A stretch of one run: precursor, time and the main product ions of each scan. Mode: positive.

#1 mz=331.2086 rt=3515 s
98.9846 : 18
240.8664 : 4
258.8771 : 21
268.2633 : 13
269.2667 : 85
270.2697 : 13
284.8560 : 7
302.8669 : 26
331.2089 : 100

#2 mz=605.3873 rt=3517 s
80.9480 : 1
90.9769 : 2
95.0855 : 1
111.0923 : 1
141.9459 : 1
172.0231 : 1
185.0945 : 1
210.9552 : 1
217.0239 : 1
262.2529 : 2
321.1377 : 1
358.2805 : 1
358.8351 : 1
370.2954 : 1
472.3433 : 1
605.3882 : 100

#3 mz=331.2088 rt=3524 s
98.9846 : 16
240.8662 : 4
258.8771 : 23
268.2634 : 13
269.2668 : 81
270.2698 : 12
284.8560 : 7
302.8669 : 26
331.2089 : 100

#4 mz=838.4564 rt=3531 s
86.0970 : 49
90.9772 : 5
104.1079 : 4
163.0157 : 5
184.0735 : 5
248.0029 : 12
291.9926 : 19
310.0035 : 12
415.2269 : 5
417.2388 : 18
474.2976 : 13
476.3136 : 100
477.3182 : 10
479.1554 : 4

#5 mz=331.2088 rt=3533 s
98.9846 : 15
240.8664 : 4
258.8772 : 20
268.2635 : 13
269.2668 : 77
270.2698 : 11
284.8564 : 7
302.8669 : 25
331.2090 : 100

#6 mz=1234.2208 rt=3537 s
444.7635 : 9
519.8526 : 38
521.8496 : 34
522.8479 : 12
523.8480 : 24
574.6690 : 13
600.6860 : 11
613.7734 : 36
614.7743 : 35
615.7709 : 91
616.7692 : 11
639.7526 : 31
640.7540 : 32
641.7501 : 100
642.7512 : 10
657.7638 : 17
658.7646 : 19
659.7612 : 49

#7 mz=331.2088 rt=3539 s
98.9846 : 16
240.8663 : 4
258.8773 : 20
268.2635 : 13
269.2669 : 88
270.2700 : 12
284.8563 : 7
302.8671 : 24
331.2090 : 100

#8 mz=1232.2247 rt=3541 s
517.8535 : 22
519.8517 : 33
520.8539 : 12
521.8487 : 34
572.6741 : 14
598.6901 : 9
611.7738 : 34
612.7775 : 24
613.7734 : 100
614.7764 : 10
637.7536 : 32
638.7558 : 20
639.7521 : 98
640.7530 : 8
655.7638 : 15
656.7658 : 7
657.7621 : 49

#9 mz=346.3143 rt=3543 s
57.0707 : 6
69.0705 : 4
81.0703 : 4
95.0861 : 5
210.8733 : 6
212.8715 : 9
253.0197 : 5
266.2483 : 13
270.8774 : 9
272.8738 : 5
274.8718 : 10
284.2584 : 100
285.2616 : 35
338.7994 : 7

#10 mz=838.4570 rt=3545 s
86.0970 : 46
90.9773 : 8
163.0154 : 5
248.0029 : 15
291.9923 : 36
310.0029 : 8
415.2226 : 4
417.2426 : 20
474.2976 : 26
476.3138 : 100
477.3183 : 17
509.7770 : 5
558.4850 : 5
559.4893 : 9
741.7269 : 4
748.9084 : 4

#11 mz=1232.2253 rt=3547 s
442.7673 : 8
517.8544 : 18
519.8524 : 38
520.8510 : 12
521.8491 : 34
572.6760 : 15
598.6887 : 8
611.7734 : 31
612.7761 : 25
613.7732 : 92
614.7733 : 7
637.7549 : 30
638.7551 : 25
639.7526 : 100
640.7517 : 9
655.7646 : 14
656.7655 : 12
657.7624 : 50

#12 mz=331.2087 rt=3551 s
98.9846 : 16
240.8668 : 4
258.8773 : 21
268.2634 : 13
269.2668 : 83
270.2700 : 11
284.8563 : 7
302.8670 : 24
331.2090 : 100

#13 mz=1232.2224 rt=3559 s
442.7670 : 10
517.8542 : 21
518.8521 : 9
519.8517 : 45
520.8507 : 9
521.8491 : 33
572.6708 : 15
598.6890 : 9
611.7737 : 31
612.7800 : 17
613.7731 : 100
614.7690 : 9
637.7570 : 25
638.7538 : 26
639.7515 : 88
655.7631 : 11
656.7636 : 9
657.7637 : 50

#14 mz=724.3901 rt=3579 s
59.0498 : 4
81.0705 : 5
90.9772 : 4
218.9397 : 12
221.9503 : 5
299.1340 : 5
315.1304 : 4
317.1456 : 100
318.1470 : 5
335.1562 : 31
427.1235 : 15
445.1336 : 11
451.1248 : 5
453.1403 : 25
471.1486 : 51
521.4581 : 13

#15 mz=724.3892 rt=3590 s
57.0706 : 4
59.0500 : 5
69.0705 : 5
90.9771 : 5
95.0861 : 4
218.9404 : 15
221.9512 : 9
299.1359 : 4
315.1306 : 5
317.1452 : 100
335.1559 : 32
427.1239 : 10
445.1350 : 26
451.1220 : 5
453.1375 : 31
469.1350 : 6
471.1486 : 67
521.4597 : 6

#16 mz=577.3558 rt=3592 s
51.9310 : 1
57.0705 : 2
90.9769 : 3
91.0577 : 2
106.9119 : 2
125.1004 : 1
194.2364 : 2
272.8738 : 2
300.8640 : 2
418.8734 : 2
497.2770 : 7
503.5859 : 2
505.3315 : 3
577.3536 : 100

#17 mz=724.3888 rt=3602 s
57.0708 : 4
69.0707 : 4
90.9771 : 11
95.0860 : 5
184.0725 : 4
218.9398 : 14
221.9510 : 12
277.9778 : 5
299.1338 : 5
315.1309 : 11
317.1451 : 100
335.1563 : 26
427.1220 : 18
445.1324 : 19
451.1208 : 10
453.1387 : 19
471.1496 : 64
521.4584 : 5

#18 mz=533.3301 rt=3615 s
250.2533 : 11
262.2530 : 100
263.2564 : 21
280.2632 : 14
338.8006 : 8
362.7819 : 4
364.7802 : 7
533.3251 : 38

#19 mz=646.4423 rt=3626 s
59.0500 : 13
248.2375 : 13
250.2535 : 12
262.2527 : 48
263.2566 : 18
314.1630 : 23
314.1837 : 17
342.1772 : 11
344.1936 : 100
362.2035 : 32
378.1987 : 15
380.2157 : 17
502.4913 : 25
520.5094 : 28
521.5123 : 11
552.3993 : 21
582.4210 : 59
600.4299 : 11

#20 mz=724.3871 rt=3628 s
57.0706 : 4
59.0498 : 11
95.0860 : 5
218.9395 : 11
221.9512 : 5
236.9276 : 4
277.9778 : 6
299.1326 : 8
315.1305 : 5
317.1453 : 100
335.1566 : 30
427.1200 : 12
445.1311 : 20
451.1216 : 7
453.1375 : 30
463.1458 : 4
469.1357 : 5
471.1490 : 62

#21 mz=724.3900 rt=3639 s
90.9771 : 6
95.0859 : 7
218.9403 : 12
221.9511 : 7
259.9654 : 5
277.9777 : 5
299.1350 : 5
315.1277 : 10
317.1453 : 100
318.1506 : 6
318.3143 : 6
335.1553 : 26
427.1230 : 16
445.1327 : 25
451.1236 : 14
453.1384 : 39
471.1486 : 74
521.4583 : 16

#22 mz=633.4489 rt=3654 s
57.0706 : 48
59.0499 : 95
67.0549 : 57
81.0705 : 51
89.0599 : 48
90.9770 : 100
95.0858 : 100
121.1016 : 56
133.0866 : 67
184.0735 : 59
262.2529 : 67
352.2552 : 58
358.8294 : 49
362.7814 : 97
368.7782 : 50
421.9389 : 53
433.1826 : 59
493.4257 : 58

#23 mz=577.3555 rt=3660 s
57.0705 : 2
77.0390 : 1
77.1109 : 1
85.9903 : 1
90.9771 : 2
215.1493 : 2
272.8744 : 2
290.2461 : 2
300.8717 : 2
302.8684 : 3
355.0679 : 2
487.3215 : 2
497.2852 : 5
505.3404 : 2
577.3519 : 100

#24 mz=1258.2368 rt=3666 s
442.7671 : 9
517.8542 : 22
519.8523 : 45
520.8543 : 10
521.8496 : 35
572.6751 : 13
611.7735 : 32
612.7769 : 23
613.7738 : 100
614.7721 : 12
637.7534 : 25
638.7551 : 23
639.7522 : 96
640.7530 : 15
641.7500 : 12
655.7656 : 15
656.7667 : 11
657.7626 : 50

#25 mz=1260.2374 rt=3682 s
519.8511 : 40
521.8497 : 34
522.8520 : 14
523.8478 : 21
572.6736 : 5
574.6727 : 12
613.7709 : 35
614.7743 : 29
615.7720 : 95
617.7697 : 7
639.7536 : 37
640.7534 : 34
641.7501 : 100
642.7505 : 12
643.7479 : 9
657.7615 : 15
658.7590 : 12
659.7613 : 43

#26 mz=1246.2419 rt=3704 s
519.8522 : 26
521.8487 : 58
522.8515 : 17
523.8483 : 37
525.8466 : 13
576.6723 : 14
613.7727 : 32
615.7717 : 56
616.7733 : 40
617.7692 : 98
639.7517 : 35
641.7505 : 59
642.7510 : 45
643.7495 : 100
657.7668 : 16
659.7638 : 25
660.7655 : 16
661.7595 : 42

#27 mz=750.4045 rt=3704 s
81.0703 : 7
90.9771 : 10
184.0740 : 5
218.9391 : 23
235.2058 : 6
299.1356 : 21
311.2571 : 11
315.1327 : 6
317.1454 : 42
318.3149 : 5
335.1546 : 20
397.1119 : 18
451.1208 : 32
453.1379 : 73
469.1331 : 26
471.1485 : 100
472.1508 : 5
547.4682 : 10

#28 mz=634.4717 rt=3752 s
89.0602 : 9
90.9773 : 6
184.0734 : 37
334.2390 : 12
352.2523 : 100
353.2545 : 6
370.2632 : 52
371.2675 : 6
493.4251 : 6

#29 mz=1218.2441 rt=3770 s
442.7680 : 8
517.8537 : 21
519.8516 : 39
520.8534 : 10
521.8496 : 32
572.6735 : 14
598.6896 : 7
611.7742 : 28
612.7770 : 19
613.7731 : 90
614.7776 : 9
637.7542 : 24
638.7557 : 21
639.7522 : 100
640.7535 : 11
655.7655 : 11
656.7662 : 10
657.7629 : 43

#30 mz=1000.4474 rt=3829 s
86.0970 : 31
146.9819 : 62
184.0741 : 5
313.2732 : 12
500.3126 : 5
573.4883 : 11
578.7924 : 5
579.2924 : 4
595.4702 : 100
596.4724 : 17
719.4617 : 8

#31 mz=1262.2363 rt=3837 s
519.8520 : 15
521.8502 : 43
522.8513 : 13
523.8481 : 33
525.8472 : 13
576.6701 : 16
595.4695 : 12
615.7710 : 48
616.7728 : 40
617.7697 : 89
633.7620 : 11
641.7509 : 44
642.7509 : 38
643.7488 : 100
644.7481 : 11
659.7619 : 20
660.7618 : 21
661.7596 : 45

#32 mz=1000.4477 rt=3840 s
86.0970 : 27
146.9819 : 60
313.2739 : 10
463.2230 : 5
500.3146 : 5
573.4885 : 13
595.4702 : 100
596.4727 : 16
719.4627 : 9

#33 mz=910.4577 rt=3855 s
86.0970 : 33
104.1074 : 4
146.9818 : 100
476.3137 : 6
549.4889 : 24
550.4892 : 10
571.4699 : 40
572.4731 : 16
573.4810 : 5
695.4644 : 7
754.5391 : 4

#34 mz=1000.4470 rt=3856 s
81.0705 : 4
86.0970 : 41
146.9819 : 65
184.0739 : 8
313.2733 : 10
463.2218 : 5
476.3138 : 15
477.3160 : 5
478.3280 : 10
573.4886 : 12
578.7963 : 7
579.2914 : 8
579.7914 : 4
595.4701 : 100
596.4730 : 18
719.4641 : 8

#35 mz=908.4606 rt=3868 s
86.0970 : 40
104.1072 : 5
146.9818 : 100
439.2217 : 5
476.3156 : 8
478.3285 : 4
549.4882 : 32
550.4910 : 7
571.4697 : 58
572.4726 : 9
595.4706 : 6
649.7225 : 6
650.7228 : 4
695.4621 : 13
696.4650 : 4
754.5319 : 5

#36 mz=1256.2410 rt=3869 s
146.9818 : 16
184.0731 : 8
476.3148 : 11
478.3276 : 8
515.8559 : 10
517.8530 : 28
518.8554 : 9
519.8519 : 37
570.6770 : 13
609.7754 : 20
610.7812 : 11
611.7757 : 87
635.7570 : 14
636.7590 : 13
637.7544 : 100
638.7555 : 8
653.7701 : 9
655.7653 : 45

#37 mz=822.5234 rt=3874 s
81.0702 : 4
83.0860 : 4
86.0970 : 50
95.0860 : 4
104.1073 : 5
146.9818 : 100
184.0736 : 7
413.2065 : 5
439.2212 : 5
476.3145 : 16
478.3280 : 10
528.3433 : 5
549.4882 : 34
550.4907 : 6
571.4693 : 64
572.4724 : 11
695.4620 : 17
754.5353 : 7

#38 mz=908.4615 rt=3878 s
86.0970 : 36
95.0860 : 4
146.9818 : 100
476.3160 : 5
549.4880 : 25
550.4904 : 5
571.4694 : 49
572.4716 : 8
595.4686 : 4
649.7260 : 5
650.2225 : 5
695.4596 : 10

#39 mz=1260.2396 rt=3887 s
146.9819 : 17
519.8525 : 39
521.8499 : 41
522.8502 : 13
523.8488 : 24
574.6738 : 14
600.6909 : 9
613.7719 : 40
614.7752 : 30
615.7712 : 95
616.7738 : 10
639.7522 : 36
640.7534 : 31
641.7502 : 100
642.7509 : 9
657.7642 : 18
658.7657 : 14
659.7612 : 38

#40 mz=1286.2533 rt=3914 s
146.9815 : 8
519.8516 : 33
521.8499 : 38
522.8522 : 12
523.8478 : 23
574.6722 : 13
600.6892 : 8
613.7728 : 40
614.7737 : 32
615.7717 : 95
616.7761 : 9
639.7532 : 41
640.7535 : 35
641.7501 : 100
642.7527 : 9
657.7629 : 18
658.7630 : 19
659.7606 : 45

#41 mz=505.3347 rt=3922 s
71.0737 : 2
86.0970 : 35
87.1002 : 3
95.0859 : 2
125.0000 : 6
163.0156 : 9
181.0260 : 3
184.0734 : 3
338.8014 : 2
340.7989 : 2
342.7970 : 2
445.2714 : 10
446.2757 : 5
505.3375 : 100

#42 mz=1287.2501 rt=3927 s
146.9817 : 13
519.8517 : 16
521.8494 : 46
522.8502 : 14
523.8483 : 37
524.8493 : 11
525.8443 : 13
576.6705 : 16
602.6843 : 10
615.7706 : 47
616.7722 : 43
617.7692 : 90
641.7502 : 50
642.7512 : 41
643.7482 : 100
659.7603 : 24
660.7611 : 21
661.7585 : 44

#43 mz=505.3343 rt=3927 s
71.0737 : 2
86.0970 : 34
87.1003 : 2
95.0861 : 2
125.0000 : 6
163.0155 : 9
181.0260 : 3
184.0734 : 3
338.8002 : 2
340.7988 : 2
342.7964 : 2
445.2718 : 10
446.2748 : 4
505.3373 : 100

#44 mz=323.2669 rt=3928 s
59.0500 : 7
232.8355 : 6
262.2142 : 100
263.2173 : 8
294.8357 : 40
295.8374 : 5
308.2430 : 5
323.2651 : 14

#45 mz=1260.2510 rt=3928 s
517.8529 : 19
519.8514 : 43
521.8498 : 35
572.6732 : 13
611.7736 : 31
612.7773 : 19
613.7731 : 94
614.7752 : 13
615.7731 : 26
637.7548 : 27
638.7562 : 21
639.7520 : 100
640.7528 : 17
641.7509 : 26
655.7672 : 14
656.7667 : 12
657.7627 : 48
659.7618 : 12

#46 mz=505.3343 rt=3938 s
71.0737 : 1
81.0705 : 1
86.0970 : 33
87.1003 : 2
95.0859 : 2
125.0000 : 6
163.0155 : 9
181.0260 : 3
184.0733 : 3
338.8014 : 2
340.7982 : 2
342.7968 : 2
445.2715 : 9
446.2749 : 4
505.3372 : 100

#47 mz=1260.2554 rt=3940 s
517.8543 : 19
519.8518 : 34
520.8520 : 9
521.8495 : 28
572.6743 : 13
598.6894 : 9
611.7742 : 30
612.7761 : 20
613.7733 : 86
614.7769 : 8
615.7729 : 9
637.7540 : 28
638.7559 : 23
639.7523 : 100
640.7515 : 12
655.7658 : 12
656.7662 : 11
657.7628 : 48

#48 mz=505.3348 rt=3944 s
69.0706 : 1
71.0736 : 1
81.0705 : 1
86.0970 : 32
87.1003 : 2
95.0859 : 2
125.0000 : 5
163.0155 : 8
181.0262 : 3
184.0734 : 2
338.8010 : 2
340.7987 : 2
342.7976 : 2
364.7810 : 1
445.2717 : 9
446.2744 : 4
505.3371 : 100

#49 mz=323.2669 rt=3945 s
59.0499 : 4
232.8354 : 5
262.2143 : 100
263.2180 : 8
294.8358 : 36
295.8375 : 5
308.2428 : 4
323.2654 : 14

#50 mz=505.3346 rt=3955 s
69.0706 : 1
71.0736 : 1
81.0706 : 1
86.0970 : 23
87.1003 : 2
95.0859 : 1
125.0000 : 4
163.0155 : 6
181.0262 : 2
184.0736 : 2
274.8707 : 1
338.8014 : 2
340.7988 : 2
342.7972 : 2
364.7793 : 1
445.2718 : 7
446.2752 : 3
505.3367 : 100

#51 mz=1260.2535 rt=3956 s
517.8543 : 21
519.8521 : 35
520.8531 : 8
521.8494 : 28
572.6732 : 12
611.7741 : 27
612.7758 : 20
613.7734 : 88
614.7766 : 11
615.7740 : 10
637.7548 : 31
638.7553 : 22
639.7520 : 100
640.7511 : 12
641.7500 : 10
655.7675 : 11
656.7653 : 10
657.7627 : 47

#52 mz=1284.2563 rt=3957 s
146.9820 : 9
517.8538 : 18
519.8513 : 32
520.8523 : 8
521.8498 : 31
572.6743 : 14
598.6932 : 10
611.7729 : 28
612.7753 : 19
613.7729 : 88
614.7761 : 10
637.7544 : 29
638.7550 : 19
639.7523 : 100
640.7523 : 13
655.7651 : 12
656.7682 : 9
657.7629 : 39

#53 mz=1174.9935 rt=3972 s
586.5173 : 100
587.5211 : 11
611.4644 : 26

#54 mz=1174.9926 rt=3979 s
586.5173 : 100
587.5203 : 12
611.4645 : 28

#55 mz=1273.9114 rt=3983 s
611.4646 : 23
685.4355 : 100
686.4387 : 14

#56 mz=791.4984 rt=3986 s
59.0500 : 4
86.0970 : 15
129.0524 : 17
146.9819 : 9
184.0734 : 41
476.3124 : 4
685.4351 : 100
686.4381 : 23

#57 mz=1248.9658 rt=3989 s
586.5172 : 61
587.5212 : 28
685.4353 : 100
686.4386 : 57
687.4428 : 6

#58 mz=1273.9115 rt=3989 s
611.4645 : 22
685.4355 : 100
686.4387 : 16

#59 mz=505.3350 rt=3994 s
86.0970 : 15
87.1004 : 1
90.9771 : 1
95.0860 : 1
125.0000 : 3
163.0155 : 3
181.0261 : 4
184.0735 : 1
195.0027 : 1
274.8720 : 1
338.8016 : 2
340.7986 : 2
342.7975 : 2
364.7806 : 1
366.7772 : 1
445.2711 : 3
446.2752 : 1
505.3359 : 100

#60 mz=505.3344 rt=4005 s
86.0970 : 12
87.1003 : 1
90.9772 : 1
125.0002 : 3
163.0156 : 2
181.0261 : 4
184.0731 : 1
195.0992 : 2
274.8719 : 1
338.8022 : 1
340.7992 : 2
342.7973 : 1
364.7796 : 1
366.7776 : 1
368.7765 : 1
445.2719 : 2
446.2755 : 1
505.3365 : 100

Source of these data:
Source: Bathymodiolus puteoserpentis
MS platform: Q Exactive
Study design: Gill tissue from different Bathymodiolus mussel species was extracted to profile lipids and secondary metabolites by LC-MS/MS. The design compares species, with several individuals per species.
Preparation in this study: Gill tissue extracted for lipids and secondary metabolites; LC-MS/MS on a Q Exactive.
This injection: material: gill tissue
Dataset: Bathymodiolus comp
